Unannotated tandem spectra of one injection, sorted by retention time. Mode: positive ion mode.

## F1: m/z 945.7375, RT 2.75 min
n,Mass,rel. int.
1,129.055,16
2,155.047,12
3,155.080,12
4,157.084,13
5,226.108,10
6,244.120,15
7,460.025,12
8,463.255,15
9,589.770,8
10,591.282,14
11,630.141,9
12,675.729,11
13,713.930,10
14,732.857,10
15,740.205,15
16,759.781,10
17,768.905,11
18,943.989,100

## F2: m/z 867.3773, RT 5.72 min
n,Mass,rel. int.
1,100.074,9
2,176.041,12
3,235.068,11
4,327.982,9
5,397.975,9
6,437.197,31
7,453.165,100
8,454.172,44
9,455.175,16
10,512.938,9
11,520.988,13
12,562.894,11
13,572.923,11
14,591.312,14
15,642.014,11
16,647.789,10
17,710.849,11
18,840.966,10

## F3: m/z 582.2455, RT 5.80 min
n,Mass,rel. int.
1,115.968,10
2,133.970,10
3,162.048,9
4,165.115,10
5,177.066,10
6,245.997,10
7,246.871,9
8,296.811,11
9,310.998,9
10,314.179,9
11,316.980,11
12,340.839,10
13,414.964,9
14,437.194,100
15,438.196,33
16,439.183,10
17,443.150,13
18,503.036,11

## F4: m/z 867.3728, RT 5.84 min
n,Mass,rel. int.
1,135.005,5
2,205.096,4
3,338.103,4
4,346.874,4
5,437.192,14
6,438.202,8
7,453.171,100
8,454.171,24
9,455.171,19
10,456.173,4
11,527.068,6
12,605.551,5

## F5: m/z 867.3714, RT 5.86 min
n,Mass,rel. int.
1,283.096,4
2,437.189,5
3,453.169,100
4,453.264,4
5,454.170,23
6,455.163,13

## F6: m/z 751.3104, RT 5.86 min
n,Mass,rel. int.
1,135.079,6
2,184.072,5
3,237.972,6
4,294.955,7
5,333.009,6
6,337.104,15
7,337.150,7
8,338.107,6
9,430.025,6
10,437.195,100
11,438.195,43
12,438.240,8
13,474.170,5
14,511.125,5
15,595.035,8
16,599.183,6
17,635.097,8
18,660.520,6

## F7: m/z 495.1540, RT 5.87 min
n,Mass,rel. int.
1,130.076,9
2,135.004,11
3,228.900,8
4,266.963,10
5,280.008,8
6,286.956,10
7,303.119,10
8,325.094,8
9,340.165,10
10,340.950,10
11,352.189,11
12,371.967,12
13,403.319,10
14,407.831,13
15,414.774,13
16,437.192,100
17,438.194,46
18,475.326,10

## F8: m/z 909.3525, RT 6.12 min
n,Mass,rel. int.
1,134.996,7
2,177.013,6
3,286.989,8
4,303.898,7
5,337.091,5
6,382.939,6
7,437.193,100
8,438.199,26
9,461.186,6
10,471.170,7
11,493.133,6
12,495.150,12
13,496.155,9
14,506.113,5
15,721.125,5
16,768.999,6
17,789.386,5
18,877.081,6

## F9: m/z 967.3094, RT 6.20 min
n,Mass,rel. int.
1,142.947,4
2,437.195,100
3,438.196,29
4,439.203,5
5,511.122,11
6,513.116,10
7,549.095,6
8,551.131,5

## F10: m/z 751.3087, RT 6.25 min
n,Mass,rel. int.
1,149.054,14
2,184.069,13
3,191.908,10
4,213.095,10
5,271.072,10
6,337.103,67
7,338.110,18
8,338.307,26
9,339.309,15
10,341.074,10
11,411.504,10
12,422.317,10
13,437.195,100
14,437.263,11
15,437.315,11
16,438.198,41
17,489.925,10
18,557.112,11

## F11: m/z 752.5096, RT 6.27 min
n,Mass,rel. int.
1,120.970,10
2,151.009,10
3,176.070,9
4,219.065,9
5,219.981,9
6,323.160,10
7,337.104,53
8,337.155,10
9,338.000,10
10,338.103,10
11,338.305,12
12,357.145,8
13,429.513,9
14,437.193,100
15,438.194,21
16,483.241,8
17,495.829,8
18,693.066,10

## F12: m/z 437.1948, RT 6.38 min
n,Mass,rel. int.
1,88.041,10
2,119.082,10
3,135.079,9
4,164.923,9
5,213.972,8
6,218.071,12
7,225.040,9
8,226.874,8
9,240.962,8
10,244.907,9
11,248.942,12
12,259.097,8
13,303.121,33
14,305.123,9
15,330.174,9
16,419.462,9
17,428.397,10
18,437.195,100

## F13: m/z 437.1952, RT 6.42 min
n,Mass,rel. int.
1,80.946,12
2,106.073,10
3,125.098,9
4,135.081,12
5,152.067,8
6,169.048,14
7,219.080,11
8,243.127,11
9,259.090,8
10,290.116,10
11,303.117,39
12,303.167,12
13,304.120,15
14,329.979,9
15,370.982,9
16,380.162,12
17,389.066,10
18,437.194,100

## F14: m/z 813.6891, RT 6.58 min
n,Mass,rel. int.
1,126.009,10
2,138.055,13
3,153.169,11
4,166.058,9
5,181.088,9
6,184.074,100
7,204.088,12
8,207.996,17
9,265.267,10
10,291.041,11
11,326.784,9
12,339.284,10
13,386.987,10
14,402.808,9
15,528.281,10
16,590.769,10
17,629.587,10
18,667.398,11

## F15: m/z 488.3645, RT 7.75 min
n,Mass,rel. int.
1,80.958,18
2,113.894,14
3,119.086,13
4,135.093,12
5,162.927,11
6,164.933,10
7,198.868,12
8,204.080,11
9,213.992,9
10,214.883,9
11,236.955,14
12,248.011,14
13,294.159,15
14,397.031,10
15,404.273,12
16,417.201,13
17,466.451,11
18,488.366,100

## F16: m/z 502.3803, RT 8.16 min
n,Mass,rel. int.
1,167.041,10
2,167.105,12
3,172.115,16
4,176.067,10
5,183.972,12
6,214.959,12
7,226.943,10
8,229.144,13
9,233.024,10
10,256.820,11
11,299.124,12
12,303.988,12
13,305.157,27
14,363.882,11
15,405.125,12
16,500.106,11
17,500.141,11
18,502.379,100

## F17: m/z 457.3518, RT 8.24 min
n,Mass,rel. int.
1,96.924,7
2,107.042,7
3,120.106,11
4,128.949,7
5,132.101,8
6,133.086,10
7,135.123,9
8,144.919,8
9,158.082,7
10,176.033,7
11,196.861,10
12,224.885,9
13,243.124,11
14,313.109,10
15,335.225,9
16,340.333,8
17,455.220,9
18,457.350,100

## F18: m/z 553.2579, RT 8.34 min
n,Mass,rel. int.
1,113.045,3
2,119.083,3
3,135.082,3
4,136.005,3
5,158.961,3
6,208.110,3
7,246.927,2
8,254.284,3
9,264.129,3
10,280.124,3
11,288.834,3
12,303.160,2
13,319.750,2
14,329.918,3
15,405.165,4
16,419.181,15
17,550.603,3
18,553.258,100

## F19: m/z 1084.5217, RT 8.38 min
n,Mass,rel. int.
1,531.273,10
2,532.280,18
3,533.283,7
4,553.259,100
5,554.260,33
6,555.268,6

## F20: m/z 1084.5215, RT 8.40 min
n,Mass,rel. int.
1,119.091,8
2,120.089,5
3,159.079,4
4,235.127,5
5,279.113,4
6,307.130,4
7,308.117,4
8,348.898,4
9,411.210,4
10,418.864,4
11,531.276,10
12,532.276,13
13,533.281,10
14,553.260,100
15,554.260,37
16,555.259,14
17,573.280,4
18,615.812,5

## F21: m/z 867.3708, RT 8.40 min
n,Mass,rel. int.
1,109.109,10
2,135.003,9
3,177.111,11
4,184.073,19
5,190.021,10
6,196.036,12
7,201.948,12
8,336.111,11
9,336.158,16
10,337.112,10
11,503.014,12
12,553.258,100
13,554.263,24
14,591.002,10
15,604.528,11
16,605.555,35
17,606.554,12
18,627.564,10

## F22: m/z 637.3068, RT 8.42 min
n,Mass,rel. int.
1,109.080,18
2,110.069,27
3,111.090,14
4,135.005,23
5,163.019,21
6,168.042,14
7,196.861,14
8,321.918,13
9,337.026,32
10,348.293,15
11,393.088,20
12,411.093,13
13,471.147,19
14,525.176,54
15,581.244,100
16,582.249,42
17,622.877,14
18,637.309,22

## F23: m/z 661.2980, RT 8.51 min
n,Mass,rel. int.
1,134.994,11
2,135.017,8
3,154.165,8
4,177.032,9
5,185.126,9
6,194.021,9
7,227.204,9
8,251.115,8
9,251.159,9
10,258.834,9
11,296.996,8
12,354.895,8
13,386.034,8
14,413.272,10
15,483.937,8
16,650.270,9
17,659.290,100
18,661.302,18

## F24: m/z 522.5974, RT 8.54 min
n,Mass,rel. int.
1,104.109,11
2,107.968,11
3,135.004,12
4,163.148,11
5,185.889,11
6,186.901,11
7,204.066,11
8,232.911,12
9,250.161,12
10,276.082,11
11,365.047,13
12,383.335,11
13,384.001,11
14,386.334,11
15,474.415,12
16,503.343,11
17,520.582,12
18,522.597,100

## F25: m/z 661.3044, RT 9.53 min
n,Mass,rel. int.
1,119.020,9
2,133.086,10
3,177.089,32
4,215.152,8
5,221.142,8
6,271.205,13
7,279.116,17
8,295.061,9
9,306.180,8
10,509.192,21
11,510.194,19
12,565.250,17
13,621.312,19
14,643.298,100
15,644.299,26
16,645.300,15
17,645.340,10
18,659.280,27

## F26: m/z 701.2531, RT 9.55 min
n,Mass,rel. int.
1,80.947,10
2,83.062,32
3,177.091,16
4,184.066,13
5,184.094,12
6,200.121,10
7,203.130,11
8,210.105,10
9,266.285,9
10,271.199,13
11,339.289,10
12,360.142,9
13,643.294,100
14,644.296,64
15,646.651,9
16,661.317,10
17,684.316,9
18,684.412,9

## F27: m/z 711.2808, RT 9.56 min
n,Mass,rel. int.
1,80.949,15
2,176.907,11
3,189.164,13
4,232.069,12
5,273.213,16
6,335.175,12
7,441.009,14
8,509.189,26
9,510.185,11
10,565.253,11
11,621.304,21
12,643.294,100
13,643.387,14
14,644.300,36
15,644.361,18
16,645.307,21
17,684.313,17
18,696.106,12

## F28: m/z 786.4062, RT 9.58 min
n,Mass,rel. int.
1,109.078,15
2,118.093,14
3,124.085,34
4,133.981,15
5,163.096,16
6,165.112,97
7,166.096,100
8,167.097,22
9,168.112,14
10,184.073,94
11,184.107,17
12,185.068,14
13,286.087,15
14,417.250,14
15,605.553,57
16,606.559,18
17,643.288,69
18,644.297,27

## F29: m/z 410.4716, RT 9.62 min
n,Mass,rel. int.
1,87.979,7
2,95.922,11
3,97.100,6
4,108.077,12
5,116.051,7
6,184.070,6
7,209.046,5
8,209.080,6
9,264.267,7
10,269.003,10
11,275.135,9
12,281.239,8
13,282.320,7
14,312.993,7
15,338.351,8
16,342.176,7
17,343.030,6
18,410.471,100

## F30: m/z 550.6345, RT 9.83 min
n,Mass,rel. int.
1,81.073,14
2,82.947,14
3,86.103,15
4,142.935,14
5,184.885,13
6,222.952,16
7,239.078,18
8,246.147,15
9,261.030,15
10,283.287,16
11,292.169,13
12,317.200,14
13,319.168,17
14,361.941,15
15,380.407,13
16,383.126,17
17,385.254,17
18,550.634,100

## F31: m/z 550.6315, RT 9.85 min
n,Mass,rel. int.
1,89.060,11
2,151.007,10
3,184.885,11
4,227.963,12
5,233.027,11
6,244.036,11
7,255.059,12
8,255.128,10
9,283.086,11
10,284.292,12
11,295.303,10
12,303.950,12
13,343.811,11
14,344.778,10
15,348.783,13
16,510.311,12
17,544.613,10
18,550.632,100

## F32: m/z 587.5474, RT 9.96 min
n,Mass,rel. int.
1,80.953,20
2,90.976,16
3,133.067,15
4,140.907,14
5,158.963,15
6,177.092,28
7,184.893,14
8,187.152,17
9,216.919,16
10,225.087,15
11,242.842,16
12,251.950,14
13,270.012,18
14,355.149,15
15,367.783,17
16,397.114,15
17,528.990,18
18,587.550,100

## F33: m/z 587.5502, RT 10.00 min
n,Mass,rel. int.
1,108.027,19
2,120.994,12
3,147.016,13
4,177.092,13
5,201.044,12
6,216.924,12
7,251.051,13
8,254.826,15
9,256.826,13
10,300.173,13
11,315.173,13
12,319.145,15
13,342.915,12
14,343.768,15
15,441.291,12
16,471.937,14
17,498.430,15
18,587.548,100

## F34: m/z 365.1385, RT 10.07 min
n,Mass,rel. int.
1,68.057,87
2,80.947,100
3,95.087,77
4,126.923,71
5,131.062,77
6,140.069,80
7,181.072,70
8,184.891,54
9,185.898,74
10,186.123,71
11,200.850,68
12,208.110,48
13,233.938,59
14,235.095,78
15,238.116,65
16,279.140,85
17,281.143,85
18,322.168,80

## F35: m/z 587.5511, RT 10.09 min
n,Mass,rel. int.
1,104.009,9
2,111.053,9
3,119.058,9
4,132.983,10
5,158.966,18
6,184.888,8
7,208.900,8
8,216.923,10
9,226.946,10
10,249.979,10
11,260.850,8
12,284.806,10
13,309.325,8
14,315.008,8
15,315.185,10
16,328.883,8
17,357.878,8
18,587.549,100

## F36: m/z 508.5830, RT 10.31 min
n,Mass,rel. int.
1,85.100,11
2,132.987,10
3,159.031,12
4,176.059,12
5,184.888,15
6,189.030,15
7,203.910,13
8,213.220,10
9,239.154,13
10,256.256,10
11,275.204,13
12,302.797,11
13,338.096,16
14,339.259,15
15,362.129,14
16,424.301,11
17,486.380,12
18,508.581,100

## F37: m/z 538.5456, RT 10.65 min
n,Mass,rel. int.
1,190.018,15
2,190.043,14
3,203.893,17
4,281.292,85
5,282.277,100
6,286.979,15
7,295.897,18
8,299.306,85
9,300.308,40
10,301.310,18
11,305.930,16
12,311.304,15
13,391.026,16
14,403.000,16
15,471.347,17
16,493.555,22
17,536.610,59
18,538.552,17

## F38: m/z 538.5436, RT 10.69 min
n,Mass,rel. int.
1,177.122,13
2,196.209,14
3,206.890,12
4,239.234,12
5,243.940,12
6,256.824,14
7,258.001,13
8,281.296,36
9,282.280,100
10,283.283,15
11,299.307,73
12,348.947,15
13,400.733,12
14,472.859,13
15,492.551,15
16,519.528,13
17,536.571,15
18,536.614,60

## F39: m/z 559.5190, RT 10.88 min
n,Mass,rel. int.
1,90.979,9
2,122.020,10
3,140.905,9
4,147.013,8
5,162.015,7
6,164.125,7
7,218.920,8
8,219.931,7
9,226.946,8
10,317.961,8
11,327.226,9
12,371.146,7
13,490.087,8
14,514.884,9
15,525.334,8
16,557.375,7
17,557.475,7
18,559.519,100

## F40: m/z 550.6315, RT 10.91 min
n,Mass,rel. int.
1,90.973,15
2,119.045,17
3,129.093,13
4,132.987,19
5,147.011,14
6,166.951,14
7,184.918,13
8,218.921,15
9,250.920,13
10,254.304,14
11,266.852,13
12,282.316,13
13,288.943,13
14,335.033,13
15,489.389,14
16,495.578,14
17,530.007,14
18,550.634,100

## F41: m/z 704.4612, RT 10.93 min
n,Mass,rel. int.
1,108.094,6
2,119.087,7
3,148.933,6
4,216.924,8
5,218.918,6
6,223.059,6
7,303.009,8
8,310.018,6
9,339.202,6
10,356.955,6
11,404.942,7
12,450.762,7
13,489.856,6
14,623.518,6
15,667.242,58
16,668.232,12
17,685.252,8
18,704.461,100

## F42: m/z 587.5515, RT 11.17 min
n,Mass,rel. int.
1,48.029,10
2,123.942,10
3,158.963,28
4,176.059,11
5,177.079,10
6,184.882,10
7,200.853,12
8,200.949,10
9,210.924,11
10,216.923,13
11,223.120,11
12,226.948,18
13,242.077,11
14,255.033,13
15,332.175,13
16,407.931,11
17,416.917,10
18,587.547,100

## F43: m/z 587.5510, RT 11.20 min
n,Mass,rel. int.
1,80.948,12
2,126.890,13
3,133.148,18
4,158.963,16
5,168.037,12
6,176.061,12
7,184.885,12
8,194.037,14
9,198.860,14
10,216.923,20
11,218.917,16
12,226.951,13
13,233.033,14
14,256.941,13
15,330.904,12
16,340.219,12
17,582.939,12
18,587.551,100

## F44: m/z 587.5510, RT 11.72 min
n,Mass,rel. int.
1,152.000,12
2,158.966,13
3,162.996,12
4,175.040,13
5,175.988,12
6,176.062,12
7,216.921,20
8,222.135,12
9,226.956,20
10,239.985,12
11,254.947,11
12,258.812,14
13,263.957,13
14,291.930,12
15,337.931,12
16,412.101,13
17,530.912,12
18,587.552,100

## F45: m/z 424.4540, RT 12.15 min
n,Mass,rel. int.
1,82.941,11
2,96.922,11
3,120.988,12
4,128.949,11
5,142.904,10
6,152.995,10
7,163.005,11
8,184.113,10
9,184.885,11
10,198.861,10
11,200.202,20
12,214.267,12
13,255.119,11
14,299.159,13
15,320.142,11
16,360.781,12
17,381.168,10
18,424.453,100

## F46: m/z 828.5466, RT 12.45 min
n,Mass,rel. int.
1,107.060,12
2,124.087,10
3,165.113,30
4,165.800,6
5,166.097,100
6,167.098,14
7,167.121,6
8,168.074,6
9,184.073,6
10,216.917,15
11,218.918,13
12,226.955,8
13,229.048,6
14,269.996,10
15,294.979,6
16,397.162,6
17,685.440,13
18,765.607,7

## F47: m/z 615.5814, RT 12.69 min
n,Mass,rel. int.
1,135.003,15
2,162.063,15
3,185.900,15
4,208.934,16
5,211.999,15
6,216.921,36
7,217.080,19
8,217.922,14
9,226.955,15
10,234.976,14
11,302.016,14
12,302.057,15
13,302.793,16
14,341.934,15
15,350.932,15
16,393.952,14
17,440.834,20
18,615.578,100

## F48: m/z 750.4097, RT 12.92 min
n,Mass,rel. int.
1,100.086,13
2,184.071,14
3,186.125,13
4,216.921,34
5,226.951,17
6,233.015,16
7,234.891,13
8,325.990,13
9,362.934,17
10,433.937,12
11,479.034,13
12,624.743,12
13,653.376,12
14,709.381,100
15,709.481,15
16,710.387,60
17,711.382,48
18,712.390,18

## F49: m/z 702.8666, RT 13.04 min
n,Mass,rel. int.
1,158.965,29
2,190.025,13
3,196.881,11
4,216.920,15
5,218.914,14
6,226.951,100
7,239.234,11
8,246.075,11
9,252.869,11
10,343.053,11
11,362.930,15
12,364.262,13
13,368.788,12
14,370.794,12
15,440.772,11
16,474.824,12
17,560.515,11
18,605.820,11

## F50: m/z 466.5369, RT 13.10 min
n,Mass,rel. int.
1,135.003,7
2,164.933,8
3,206.093,9
4,208.888,8
5,226.091,6
6,228.996,6
7,230.102,8
8,230.135,6
9,232.145,9
10,242.286,8
11,256.161,10
12,273.101,7
13,308.944,6
14,317.139,7
15,322.140,8
16,343.163,11
17,450.913,6
18,466.536,100

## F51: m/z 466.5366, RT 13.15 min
n,Mass,rel. int.
1,85.102,9
2,110.073,7
3,154.081,8
4,158.035,8
5,175.994,7
6,184.889,8
7,225.115,7
8,243.069,8
9,256.247,8
10,270.303,6
11,271.307,8
12,291.955,6
13,367.182,8
14,389.067,6
15,403.834,7
16,427.212,7
17,459.140,6
18,466.537,100

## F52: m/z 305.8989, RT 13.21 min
n,Mass,rel. int.
1,178.880,11
2,190.872,24
3,201.865,15
4,202.872,14
5,206.887,12
6,208.883,36
7,212.235,14
8,222.868,13
9,224.894,15
10,225.893,42
11,226.858,13
12,226.894,100
13,244.869,11
14,244.900,11
15,254.885,16
16,280.888,13
17,282.879,20
18,304.300,11

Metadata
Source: Homo sapiens
Acquired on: maXis
This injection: material: mouth rinse; method: C18 reversed-phase, positive ESI, maXis qTOF
Project: Cross Sectional CF Sputum Samples
Accession: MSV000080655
